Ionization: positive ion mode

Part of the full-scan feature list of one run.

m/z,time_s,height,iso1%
641.276,752,9.4e1,-
691.225,752,8.9e1,-
686.248,752,4.3e1,-
471.188,752,3.5e1,-
676.227,753,7.6e1,-
614.419,753,5.3e1,-
520.225,753,4.9e1,-
142.988,753,3.9e1,-
670.252,753,3.4e1,-
687.253,753,8.0e1,-
177.050,753,7.1e1,-
642.260,753,5.0e1,-
511.221,753,3.5e1,66
653.251,754,6.0e1,-
633.402,754,3.5e1,-
469.269,754,4.0e1,-
775.463,754,3.7e1,-
688.271,755,4.8e1,-
205.084,755,4.3e1,-
701.240,755,3.4e1,-
479.198,756,4.0e1,43
685.257,756,3.5e1,-
703.256,756,4.4e1,-
223.987,756,3.4e1,-
654.254,757,3.5e1,-
503.233,757,3.2e1,-
279.155,757,8.5e1,-
615.406,757,5.0e1,-
547.361,757,4.5e1,-
847.469,757,3.3e1,-
707.274,758,5.0e1,-
461.317,758,3.4e1,-
478.201,758,6.3e1,71
687.270,758,6.0e1,-
427.200,758,3.8e1,-
442.196,758,3.6e1,-
441.703,758,3.3e1,-
731.382,759,5.3e1,56
384.161,759,4.2e1,-
219.988,759,4.1e1,-
469.270,759,7.5e1,-
383.158,759,7.2e1,-
205.082,759,5.3e1,-
531.350,759,3.6e1,-
675.280,760,3.7e1,-
621.261,760,3.3e1,-
726.439,760,5.8e1,-
641.288,760,4.8e1,-
285.165,761,3.8e1,-
441.703,761,3.3e1,-
645.426,762,6.1e1,-
432.194,762,5.1e1,-
646.437,762,3.3e1,-
111.519,762,7.8e1,-
547.354,762,5.1e1,-
150.025,762,3.6e1,-
432.190,763,4.8e1,-
243.879,764,1.0e2,-
595.386,764,4.4e1,-
705.415,764,3.3e1,-
847.479,764,3.2e1,-
433.193,764,3.4e1,-
147.932,765,9.1e1,-
581.410,765,6.1e1,-
691.409,765,3.3e1,-
391.277,765,3.3e1,-
140.995,766,6.9e1,-
705.259,766,4.2e1,-
690.273,766,4.2e1,-
707.285,766,3.5e1,-
557.380,766,5.7e1,-
674.280,766,5.1e1,-
140.951,766,3.5e1,-
408.261,767,7.5e1,-
645.413,767,4.9e1,-
732.390,767,3.6e1,-
598.401,767,3.6e1,-
671.261,767,8.4e1,-
533.341,767,5.9e1,-
427.197,767,3.3e1,-
517.344,768,7.2e1,-
661.396,768,6.1e1,-
617.412,768,3.8e1,-
369.148,768,3.2e1,-
743.457,768,5.8e1,45
616.408,768,5.7e1,-
368.149,768,3.3e1,-
759.456,769,1.3e2,42
677.380,769,8.7e1,53
731.381,769,7.2e1,-
849.423,769,7.2e1,56
631.398,769,4.3e1,-
660.384,769,3.4e1,-
759.461,769,1.2e2,-
775.453,769,1.2e2,47
829.489,769,1.0e2,-
741.451,769,8.5e1,-
499.337,769,7.4e1,-
516.340,769,4.4e1,-
579.392,769,4.3e1,-
417.187,769,3.9e1,-
410.266,769,3.8e1,-
842.503,769,3.4e1,-
757.441,770,1.1e2,-
834.452,770,9.5e1,50
499.332,770,7.6e1,-
658.283,770,6.9e1,-
631.405,770,4.8e1,-
747.372,770,4.0e1,-
426.184,770,3.8e1,-
842.519,770,3.3e1,-
595.393,770,7.2e1,-
530.352,770,6.3e1,-
469.269,770,5.8e1,-
478.198,770,5.2e1,-
803.472,770,3.7e1,-
793.457,770,3.4e1,68
447.261,770,3.2e1,-
376.150,771,5.2e1,-
818.465,771,4.4e1,-
223.985,771,4.2e1,-
527.238,771,3.7e1,-
479.199,771,3.5e1,-
408.180,771,3.4e1,-
377.153,771,3.3e1,-
615.404,771,7.4e1,-
634.424,771,5.5e1,-
543.358,771,4.9e1,-
633.408,771,4.1e1,-
426.190,772,4.3e1,63
785.468,772,3.6e1,-
877.475,772,3.3e1,-
655.274,772,1.1e2,-
641.438,772,4.3e1,-
821.464,772,3.2e1,-
817.466,773,7.1e1,-
469.276,773,5.8e1,-
777.451,773,3.3e1,-
433.191,773,3.3e1,-
245.877,773,5.7e1,-
501.337,773,3.7e1,-
531.347,774,3.7e1,-
186.979,774,4.6e1,-
543.354,774,3.9e1,-
625.426,774,3.7e1,-
740.437,774,3.3e1,-
581.403,775,6.1e1,-
100.960,775,3.5e1,-
726.442,775,3.4e1,-
434.191,775,3.3e1,-
149.932,775,9.5e1,-
637.262,775,4.8e1,-
803.467,775,3.6e1,-
732.401,775,3.4e1,-
617.415,776,5.2e1,-
689.384,776,3.6e1,-
408.258,777,7.5e1,-
659.368,777,6.6e1,-
691.398,777,4.0e1,-
687.269,777,3.4e1,-
469.269,777,5.9e1,-
760.467,777,5.3e1,-
408.185,777,5.3e1,-
461.320,777,5.0e1,-
425.181,777,4.8e1,-
742.446,777,4.6e1,-
672.272,777,4.5e1,-
707.278,777,3.4e1,-
673.269,778,8.9e1,-
595.386,778,7.1e1,-
638.273,778,6.6e1,-
815.442,778,6.2e1,-
726.433,778,4.4e1,-
391.272,778,4.0e1,-
410.273,778,3.5e1,-
409.264,778,1.0e2,-
731.391,778,8.1e1,-
623.280,778,6.9e1,-
516.331,778,5.1e1,-
816.464,778,4.0e1,-
377.151,778,3.3e1,-
613.407,779,1.3e2,-
641.437,779,3.9e1,-
687.256,779,3.6e1,-
691.406,779,3.6e1,-
600.418,779,3.5e1,46
349.135,779,3.3e1,-
661.387,779,5.0e1,-
689.270,780,7.0e1,-
503.339,780,4.3e1,-
426.184,780,4.0e1,-
417.181,780,4.6e1,-
818.460,780,3.6e1,-
502.359,780,3.5e1,-
463.305,780,3.5e1,-
705.274,781,4.8e1,-
689.267,781,8.0e1,-
831.451,781,5.5e1,-
634.426,781,4.1e1,-
726.426,781,3.6e1,-
